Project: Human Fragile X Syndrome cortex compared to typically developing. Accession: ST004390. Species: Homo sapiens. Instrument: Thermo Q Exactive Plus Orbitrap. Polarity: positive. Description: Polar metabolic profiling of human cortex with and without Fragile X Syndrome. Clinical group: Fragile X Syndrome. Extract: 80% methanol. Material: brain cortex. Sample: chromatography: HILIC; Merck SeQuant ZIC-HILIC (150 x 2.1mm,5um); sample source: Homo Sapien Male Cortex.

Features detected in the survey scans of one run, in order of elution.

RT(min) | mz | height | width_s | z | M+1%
1.61 | 314.269 | 1.0e5 | 25 | - | -
1.61 | 610.335 | 6.7e4 | 14 | - | -
1.61 | 98.060 | 6.7e4 | 23 | - | -
1.61 | 214.071 | 6.3e4 | 11 | - | -
1.61 | 215.055 | 6.2e4 | 6 | - | -
1.61 | 369.351 | 6.1e4 | 13 | - | -
1.61 | 900.675 | 5.5e4 | 12 | - | -
1.61 | 530.324 | 5.1e4 | 11 | - | -
1.61 | 763.598 | 4.4e4 | 12 | - | -
1.63 | 73.026 | 4.8e5 | 9 | - | -
1.63 | 576.571 | 4.7e5 | 27 | 1 | 46
1.63 | 313.273 | 4.4e5 | 30 | 1 | 24
1.63 | 344.262 | 3.0e5 | 22 | 1 | 19
1.63 | 360.256 | 2.3e5 | 19 | - | -
1.63 | 73.137 | 1.2e5 | 11 | - | -
1.63 | 395.292 | 1.1e5 | 22 | - | -
1.63 | 385.306 | 1.1e5 | 22 | - | -
1.63 | 622.306 | 9.6e4 | 23 | - | -
1.63 | 370.295 | 7.7e4 | 17 | - | -
1.63 | 179.034 | 7.7e4 | 22 | - | -
1.63 | 300.253 | 6.7e4 | 17 | - | -
1.63 | 330.246 | 5.0e4 | 13 | - | -
1.65 | 526.314 | 5.3e5 | 29 | 1 | 30
1.65 | 548.540 | 4.6e5 | 20 | - | -
1.65 | 385.273 | 3.2e5 | 29 | 1 | 30
1.65 | 738.623 | 1.8e5 | 17 | 1 | 45
1.65 | 286.237 | 1.7e5 | 23 | - | -
1.65 | 574.313 | 1.7e5 | 29 | - | -
1.65 | 311.258 | 1.6e5 | 24 | - | -
1.65 | 96.045 | 1.4e5 | 32 | - | -
1.65 | 348.201 | 1.2e5 | 22 | - | -
1.65 | 918.687 | 1.2e5 | 20 | - | -
1.65 | 860.313 | 9.1e4 | 10 | - | -
1.65 | 196.060 | 8.2e4 | 19 | - | -
1.68 | 584.327 | 6.2e5 | 27 | 1 | 23
1.68 | 341.305 | 5.4e5 | 29 | 1 | 23
1.68 | 138.055 | 4.1e5 | 27 | - | -
1.68 | 594.582 | 3.2e5 | 20 | - | -
1.68 | 288.199 | 3.2e5 | 17 | 1 | 17
1.68 | 756.634 | 2.7e5 | 20 | - | -
